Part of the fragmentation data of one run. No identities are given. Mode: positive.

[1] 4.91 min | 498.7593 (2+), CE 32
70.065 19
72.081 88
84.044 27
84.081 17
101.071 14
102.055 12
110.071 36
129.102 30
156.077 32
171.149 43
199.145 14
247.092 30
449.227 12
477.241 20
498.759 100
609.809 46
610.304 23
798.372 22

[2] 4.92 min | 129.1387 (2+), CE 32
68.997 6
83.049 5
83.059 5
83.069 7
84.044 100
84.081 46
96.937 8
97.004 5
112.112 49
113.019 14
115.015 77
127.035 12
129.139 34
132.958 4
133.026 6

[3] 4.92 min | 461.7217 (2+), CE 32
70.065 19
72.081 36
73.363 8
84.044 18
84.081 24
86.097 16
110.072 39
129.102 19
226.119 8
242.728 8
302.776 8
418.270 100
419.694 10
453.216 8
547.926 8

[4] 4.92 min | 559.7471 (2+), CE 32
84.044 31
84.081 24
86.096 22
101.071 10
110.072 100
116.071 8
129.103 22
136.075 29
147.076 7
201.123 12
281.111 8
443.336 32
541.401 21
555.740 8
643.280 9
646.328 8
692.677 16
692.997 10

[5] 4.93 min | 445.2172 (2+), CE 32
72.081 10
84.044 100
84.081 20
86.097 47
88.039 13
101.071 13
102.055 12
110.071 71
129.102 27
130.050 32
141.103 7
147.077 14
159.077 7
201.124 68
202.126 7
229.119 9
241.084 11
573.309 7

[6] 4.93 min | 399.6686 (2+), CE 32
70.065 9
72.081 46
84.044 19
84.081 11
86.097 13
87.055 10
102.055 10
110.072 100
129.102 14
156.077 43
183.112 16
186.124 14
201.123 22
335.170 10
376.690 9
390.685 19
443.210 9
492.740 14

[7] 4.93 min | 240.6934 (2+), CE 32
58.065 14
72.081 8
84.081 5
112.112 10
158.126 6
165.134 13
167.131 16
174.139 11
214.170 52
214.672 16
222.683 27
223.175 100
223.677 29
231.688 31
232.187 13
240.693 8
405.312 6
423.322 10

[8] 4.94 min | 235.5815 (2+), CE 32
86.097 4
119.073 12
163.065 5
172.113 6
178.070 8
187.073 28
190.123 100
190.566 6
199.074 15
199.572 10
226.576 5
227.073 5
235.581 25

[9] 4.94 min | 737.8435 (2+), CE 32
129.103 8
185.092 17
213.087 7
385.137 5
552.293 8
576.312 6
609.807 5
691.349 7
715.850 100
716.338 46
819.434 4

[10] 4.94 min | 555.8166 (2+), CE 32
84.044 74
86.096 39
101.071 22
110.072 87
129.102 23
130.050 46
141.103 14
147.076 34
186.125 17
201.124 100
229.117 20
653.336 18
653.663 12
659.007 18
659.341 13
686.350 14
692.029 15
692.365 21

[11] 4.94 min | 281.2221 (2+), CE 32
58.065 5
84.080 5
112.112 5
263.704 5
265.018 7
266.997 5
272.709 17
273.212 7
281.223 22
283.030 15
299.062 100
300.062 10

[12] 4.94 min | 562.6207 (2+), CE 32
84.045 68
84.081 81
86.096 53
101.071 20
102.055 16
106.050 25
110.071 100
129.103 56
130.049 14
147.077 13
185.166 13
212.104 10
217.081 10
553.781 13
554.264 14
649.543 10
678.326 14
678.633 11

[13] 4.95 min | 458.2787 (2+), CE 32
72.081 11
84.081 47
86.097 90
110.072 12
129.102 72
130.087 9
147.114 9
204.134 32
215.139 26
240.135 13
243.133 16
315.168 10
333.179 9
432.247 9
458.280 100
545.329 14
673.426 18
802.467 8

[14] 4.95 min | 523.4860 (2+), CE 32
84.045 38
84.081 46
86.097 92
101.071 22
104.053 27
110.071 100
129.102 73
136.075 34
187.145 25
195.086 20
273.119 59
512.224 25
517.564 24
517.892 61
518.231 34
592.248 45
592.585 21
592.916 30

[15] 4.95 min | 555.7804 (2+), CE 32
84.044 62
86.097 44
101.071 19
110.072 77
129.102 23
130.050 45
147.077 33
186.124 15
201.124 100
229.118 21
555.788 16
649.351 15
653.326 19
653.666 16
659.018 14
659.337 17
692.061 16
692.357 17

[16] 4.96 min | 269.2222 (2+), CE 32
58.065 18
81.070 100
84.081 30
98.096 14
99.080 72
112.112 62
129.138 20
202.667 29
209.079 16
210.082 43
211.180 28
221.153 18
251.705 17
260.215 18
260.710 37
269.221 76
293.223 18
421.352 22

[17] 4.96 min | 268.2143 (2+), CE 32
81.070 12
84.081 5
99.081 9
107.010 5
112.112 9
209.078 100
268.215 10

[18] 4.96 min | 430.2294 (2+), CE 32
70.065 5
72.081 100
112.087 4
171.149 68
172.152 5
183.113 7
199.144 23
201.124 10
229.118 5
416.179 4
532.274 15
661.316 34
662.315 8
760.385 6

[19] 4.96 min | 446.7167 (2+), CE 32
70.029 19
70.065 19
72.081 100
84.045 28
84.081 32
86.097 23
101.071 16
110.072 36
129.102 64
145.062 21
173.057 13
201.124 22
215.142 16
226.119 22
439.216 13
440.204 16
550.252 14
567.261 16

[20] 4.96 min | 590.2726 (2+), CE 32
84.045 25
84.081 22
86.096 74
101.071 17
110.072 62
129.102 45
136.077 23
173.129 25
183.112 19
187.145 17
201.123 33
293.112 32
584.928 100
585.254 83
585.601 25
590.269 39
876.897 34
877.367 26

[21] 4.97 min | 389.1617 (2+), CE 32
72.081 14
84.044 93
84.081 21
104.053 29
106.050 15
107.048 15
110.071 33
129.066 74
129.103 15
133.031 16
150.059 100
159.093 14
167.081 17
195.078 22
212.103 36
215.492 15
240.098 65
261.092 30

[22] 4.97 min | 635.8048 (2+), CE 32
110.071 73
129.102 14
141.104 19
169.098 9
186.084 7
186.124 66
201.124 15
214.120 25
239.152 7
539.768 15
583.774 7
626.782 8
627.311 26
635.809 100
843.386 13
941.483 7
958.433 12
1057.473 11

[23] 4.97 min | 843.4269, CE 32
72.081 84
84.044 87
110.072 100
185.167 74
393.192 75

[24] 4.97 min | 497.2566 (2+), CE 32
70.065 71
84.044 85
84.081 45
86.097 56
101.071 35
110.071 86
129.103 62
136.075 28
146.828 30
147.076 30
147.368 30
217.374 38
270.193 36
334.143 28
391.037 100

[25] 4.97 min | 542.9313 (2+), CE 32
83.061 5
84.044 20
84.081 13
86.096 29
101.071 11
102.055 13
110.071 26
111.522 5
129.103 14
130.050 9
136.076 7
138.051 8
147.077 5
154.084 6
185.165 7
251.137 100
315.096 11
659.652 5

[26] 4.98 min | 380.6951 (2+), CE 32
70.029 15
72.081 100
84.081 12
110.071 12
129.102 47
201.125 17
226.118 14
229.117 10
239.150 13
240.136 11
257.034 10
305.041 13
317.071 12
331.059 21
349.071 46
366.042 12
367.067 12
532.267 14

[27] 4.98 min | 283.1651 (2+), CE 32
51.386 8
63.760 7
83.429 8
100.081 9
137.902 8
208.877 8
267.005 12
268.926 11
268.983 21
285.011 100
301.060 64

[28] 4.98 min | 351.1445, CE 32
250.018 1
305.021 1
333.133 4
351.144 100

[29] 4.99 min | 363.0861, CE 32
147.983 6
165.994 6
170.014 8
188.023 5
220.028 14
225.018 30
238.039 41
238.998 9
243.029 15
256.049 14
257.008 20
275.019 7
287.070 10
303.067 17
305.083 6
313.049 34
331.060 91
349.070 100

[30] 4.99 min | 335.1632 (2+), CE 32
60.045 14
70.065 37
72.044 20
74.060 38
86.097 15
110.071 100
118.050 38
159.076 17
160.060 17
186.088 15
187.072 16
187.107 88
205.082 33
251.150 52
300.155 16
324.166 30
338.181 17
437.249 18

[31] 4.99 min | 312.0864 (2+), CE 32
84.045 12
110.072 20
120.080 15
136.076 60
165.055 18
182.081 55
225.018 16
238.040 17
247.107 49
248.129 27
276.120 41
289.166 15
293.112 44
294.132 100
299.061 16
303.065 11
331.057 40
349.071 46

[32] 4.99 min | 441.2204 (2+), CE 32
70.065 8
72.081 6
84.044 4
84.081 8
86.097 18
88.039 8
110.072 22
112.088 3
129.103 8
171.150 8
183.113 4
199.144 4
201.123 25
376.704 5
441.220 100
511.964 6
512.293 7
859.453 6

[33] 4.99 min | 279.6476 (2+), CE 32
70.066 35
72.081 30
84.045 43
98.097 70
102.055 27
110.060 74
120.082 32
128.072 34
149.024 99
181.136 34
183.152 36
206.154 96
209.129 65
215.126 72
221.022 29
227.144 39
286.154 32
304.161 100

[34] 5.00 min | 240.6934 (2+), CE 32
58.065 17
68.687 10
72.081 11
84.081 17
148.113 13
160.899 19
181.917 29
209.009 17
214.168 17
223.172 54
223.674 15
226.046 36
227.021 100
229.002 87
243.019 49
259.051 16

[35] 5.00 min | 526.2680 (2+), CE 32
84.044 57
84.081 31
86.096 55
101.070 15
110.071 100
129.102 29
159.113 13
225.099 14
385.674 16
515.265 22
515.510 31
515.762 14
526.268 25
553.773 25
554.273 16
610.323 22
610.813 18
658.999 16

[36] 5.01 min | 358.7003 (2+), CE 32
55.055 6
70.065 6
72.081 100
171.149 51
187.108 8
199.145 15
239.150 6
274.187 13
287.135 9
403.229 34
404.233 5
518.258 34
519.260 7
617.322 6

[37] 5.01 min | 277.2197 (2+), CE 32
84.081 61
84.960 27
112.112 65
119.599 33
124.991 28
128.113 100
129.138 84
143.002 33
185.105 26
188.068 22
203.225 45
205.001 31
218.869 49
231.116 43
235.165 31
259.211 30
259.711 23
268.215 32

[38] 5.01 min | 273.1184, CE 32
58.921 1
70.964 1
141.024 1
148.972 1
160.035 2
202.875 1
202.912 6
209.935 1
216.049 1
216.891 2
218.869 2
220.883 1
230.908 1
245.034 2
255.102 1
258.900 9
273.118 100

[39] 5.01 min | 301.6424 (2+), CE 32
70.065 9
72.081 47
84.044 21
86.096 52
126.091 17
136.062 20
137.063 23
154.049 16
158.117 24
167.058 25
185.165 100
189.123 18
213.161 55
215.979 13
235.110 10
283.050 40
285.035 18
304.160 24

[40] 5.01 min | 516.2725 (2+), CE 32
72.081 22
84.045 15
84.081 21
86.096 24
101.072 15
110.072 38
129.103 33
159.113 100
187.108 23
187.144 54
203.103 16
231.097 14
270.146 12
288.153 11
555.587 88
555.883 12
784.362 16
832.878 34

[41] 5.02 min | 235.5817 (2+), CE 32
86.097 14
93.686 8
97.373 8
172.115 12
178.069 24
187.073 93
187.576 10
189.019 12
190.060 11
190.123 100
199.572 13
203.973 11
207.030 73
220.909 16
220.983 17
221.978 12
235.582 22

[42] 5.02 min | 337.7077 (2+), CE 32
84.081 100
110.072 64
129.103 80
195.908 43
202.873 53
203.103 55
218.870 99
231.093 61
258.791 54
258.858 70
307.169 46
319.072 75
322.921 58
441.196 54

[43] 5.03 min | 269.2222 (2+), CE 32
58.065 25
81.070 81
84.081 35
98.096 17
99.080 63
112.112 71
129.139 18
182.083 26
202.669 27
210.081 16
211.180 20
221.154 15
251.704 24
260.214 27
260.710 47
261.209 15
269.221 100
421.355 20

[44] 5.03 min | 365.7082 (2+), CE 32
55.055 7
70.065 8
72.081 100
171.149 58
175.119 4
183.113 7
199.144 15
201.123 9
229.118 5
274.189 6
287.135 9
403.230 23
532.273 40
533.272 6
631.339 10

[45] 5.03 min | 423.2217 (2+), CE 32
70.065 4
72.081 100
112.087 4
171.149 68
172.152 5
187.108 11
199.144 19
239.150 7
416.178 5
532.273 22
533.278 4
647.301 36
648.299 8
746.365 5

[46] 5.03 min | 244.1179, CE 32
69.070 20
85.028 6
86.096 11
115.075 4
130.050 52
142.050 6
198.113 100
244.120 92

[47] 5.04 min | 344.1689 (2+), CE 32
70.065 32
72.081 24
82.065 21
84.044 60
98.096 91
102.055 59
110.060 49
112.087 23
128.071 32
130.050 29
148.061 23
157.109 20
181.134 35
209.129 67
227.139 75
279.649 24
344.169 82
433.203 100

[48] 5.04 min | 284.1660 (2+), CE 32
52.007 8
69.993 7
84.080 9
84.201 9
85.028 19
86.097 100
110.072 52
152.032 17
154.084 12
155.086 13
156.077 87
158.093 12
186.089 12
257.616 8
266.121 12
286.008 29
302.067 9
340.195 9

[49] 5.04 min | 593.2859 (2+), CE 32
84.044 33
84.081 20
86.097 34
101.071 10
110.072 100
129.102 22
130.049 13
141.103 13
147.077 11
169.098 11
186.124 46
187.130 9
201.124 20
214.119 17
583.792 10
584.282 13
593.287 80
971.464 11

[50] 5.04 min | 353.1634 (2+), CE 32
56.050 23
72.081 24
74.060 90
84.044 39
90.055 43
110.071 100
136.075 15
166.061 18
205.082 20
209.140 20
237.129 34
273.136 15
284.103 19
301.130 72
308.640 22
400.198 17
402.178 26
515.225 13

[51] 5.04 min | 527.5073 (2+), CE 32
84.045 50
84.081 33
86.097 41
101.071 22
110.072 100
120.082 19
129.103 46
130.051 26
136.076 26
147.077 21
183.113 13
187.071 14
187.145 15
207.125 14
505.255 12
522.233 22
555.583 17
718.329 11

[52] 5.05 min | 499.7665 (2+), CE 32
70.065 44
72.081 18
84.044 46
84.081 23
86.096 19
110.071 100
116.071 96
129.102 35
136.077 38
136.087 33
164.082 37
182.081 17
422.200 22
484.971 23
489.226 40
489.471 20
499.762 26
883.467 19

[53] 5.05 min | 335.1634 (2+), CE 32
70.065 51
72.044 17
74.060 39
86.096 23
110.071 100
118.050 53
144.067 17
160.060 18
187.107 84
205.082 39
234.125 15
251.150 55
262.643 16
306.156 16
317.210 18
324.165 29
338.179 18
437.248 25

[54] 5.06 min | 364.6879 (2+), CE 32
70.065 100
86.097 4
87.055 17
88.039 13
112.087 5
229.155 22
282.118 4
290.624 4
386.180 9
441.186 4
466.168 6
472.230 5
483.196 10
500.219 25
501.224 7

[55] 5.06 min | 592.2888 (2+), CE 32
84.044 9
84.081 7
110.071 56
127.087 11
129.102 7
141.102 13
169.098 14
186.124 64
214.119 22
243.109 7
539.767 8
540.267 7
583.284 9
583.779 12
592.291 100
756.368 17
871.397 10
970.461 16

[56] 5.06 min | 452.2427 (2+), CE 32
72.081 18
74.060 33
84.044 25
84.081 24
86.097 22
102.055 18
129.102 54
140.070 32
168.066 21
185.092 18
203.103 100
215.139 17
231.097 76
261.155 22
332.195 31
431.260 22
544.344 18
673.389 46

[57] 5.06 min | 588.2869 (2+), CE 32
84.045 2
112.087 2
126.055 2
129.066 2
147.079 2
153.066 2
166.114 2
171.076 3
175.119 2
222.655 3
287.176 2
522.739 2
531.745 18
532.244 8
556.324 2
579.286 2
588.287 100
685.365 2

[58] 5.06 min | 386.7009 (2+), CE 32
70.065 12
84.045 10
86.097 9
102.054 9
112.087 6
128.071 9
175.121 5
222.656 7
227.141 5
230.635 9
286.645 6
287.178 15
308.164 40
308.667 9
343.185 6
364.706 100
365.208 26
377.668 6

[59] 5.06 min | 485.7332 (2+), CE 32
72.081 35
110.071 73
239.151 10
312.167 13
326.163 6
369.679 16
370.178 7
378.685 40
379.187 12
419.214 18
419.714 7
433.213 13
442.214 7
476.728 15
477.228 6
485.733 100
514.260 9
728.355 7

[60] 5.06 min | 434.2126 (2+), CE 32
70.065 8
72.081 18
72.407 5
84.081 8
86.096 10
110.072 31
129.103 6
156.078 9
201.124 15
230.691 4
239.154 5
369.691 9
434.212 100
532.271 19
845.428 12

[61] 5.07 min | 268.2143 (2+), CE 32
107.010 4
209.078 100
268.214 5

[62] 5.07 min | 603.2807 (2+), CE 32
84.044 8
84.081 6
86.097 9
102.054 6
110.071 30
129.103 8
130.050 4
147.076 5
186.123 8
214.118 3
450.200 5
482.238 5
536.766 5
550.752 6
551.260 5
594.283 5
594.772 6
603.283 100

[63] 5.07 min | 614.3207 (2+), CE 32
86.096 10
110.072 12
129.102 27
138.054 9
157.097 8
185.092 13
235.091 11
240.135 6
332.145 37
445.231 6
592.822 22
593.313 10
605.802 19
606.308 6
614.318 100
740.418 6
853.491 7
896.498 12

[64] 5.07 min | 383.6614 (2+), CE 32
70.065 20
72.081 74
87.055 17
100.076 12
110.071 100
152.070 21
156.077 25
186.124 23
251.139 13
254.125 16
318.118 17
327.122 14
364.120 16
374.656 40
375.159 16
378.691 18
383.664 61
419.645 15

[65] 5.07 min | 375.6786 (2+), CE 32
70.065 34
72.081 11
84.044 5
86.096 8
87.055 4
110.071 36
112.086 4
127.086 4
201.123 6
229.155 5
252.060 5
319.137 17
319.641 4
367.163 4
375.678 100
386.182 4
499.294 5
728.361 7

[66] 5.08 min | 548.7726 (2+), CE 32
88.039 6
110.071 27
127.087 15
141.102 21
156.077 36
169.097 21
186.124 100
214.119 36
239.151 9
335.170 6
442.217 12
532.270 12
540.261 9
548.773 89
669.333 24
784.360 17
883.428 26
884.426 10

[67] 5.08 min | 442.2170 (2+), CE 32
70.065 5
72.081 83
110.071 74
112.087 5
156.077 63
187.108 14
215.103 8
239.151 11
241.129 5
267.109 6
312.166 5
335.169 73
335.671 17
392.683 6
442.217 100
486.267 8
514.263 8
728.358 5

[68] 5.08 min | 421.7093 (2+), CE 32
70.065 100
84.044 35
87.055 26
88.039 11
129.066 49
136.076 32
165.055 22
182.081 64
184.072 9
195.078 12
212.104 20
229.156 37
240.098 48
247.108 7
293.113 11
580.212 9
597.235 12
614.280 22

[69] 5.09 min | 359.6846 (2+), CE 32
72.081 100
84.045 64
86.096 23
101.071 25
102.055 49
110.072 83
127.087 17
130.050 45
148.061 62
152.071 23
156.077 41
185.165 22
241.083 19
331.498 18
335.169 68
354.832 30
392.682 51
442.212 20

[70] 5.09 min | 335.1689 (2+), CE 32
70.065 5
72.081 25
110.071 74
156.077 42
221.102 3
239.150 18
241.129 7
256.176 6
267.108 4
312.167 14
312.666 4
326.165 5
326.659 4
335.172 100
357.226 5
385.222 6
486.268 11
514.263 10

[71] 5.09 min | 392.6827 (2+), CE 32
70.065 7
72.081 14
88.039 5
110.071 80
112.087 6
156.077 52
187.108 21
239.152 6
241.129 6
267.107 4
335.170 31
335.671 8
369.681 6
371.204 5
392.683 100
486.270 5
500.245 4
629.292 6

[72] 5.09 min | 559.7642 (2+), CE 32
86.096 2
110.071 12
141.102 2
156.077 5
169.097 3
186.124 10
214.118 4
378.215 3
426.713 4
450.195 6
482.232 2
482.723 4
491.234 36
491.736 15
532.273 3
551.255 5
559.764 100
669.331 2

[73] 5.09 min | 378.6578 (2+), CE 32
70.065 11
72.081 47
84.044 12
87.055 12
100.076 16
102.056 11
110.072 100
156.077 28
186.124 23
291.132 10
340.159 18
344.145 20
344.480 10
361.170 18
372.830 11
373.158 15
378.663 38
466.183 13

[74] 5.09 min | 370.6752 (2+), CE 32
55.055 10
72.081 100
84.044 9
86.060 8
86.096 32
101.071 9
110.071 14
156.077 7
185.165 34
188.092 11
206.102 31
213.160 8
310.127 10
370.674 13
399.148 8
512.233 8
528.190 35
641.279 23

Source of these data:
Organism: Homo sapiens
Mass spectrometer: Thermo Q Exactive HF-X Orbitrap
Material: seminal plasma
Birth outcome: Not-live birth
Clinical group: normal semen quality
Sample: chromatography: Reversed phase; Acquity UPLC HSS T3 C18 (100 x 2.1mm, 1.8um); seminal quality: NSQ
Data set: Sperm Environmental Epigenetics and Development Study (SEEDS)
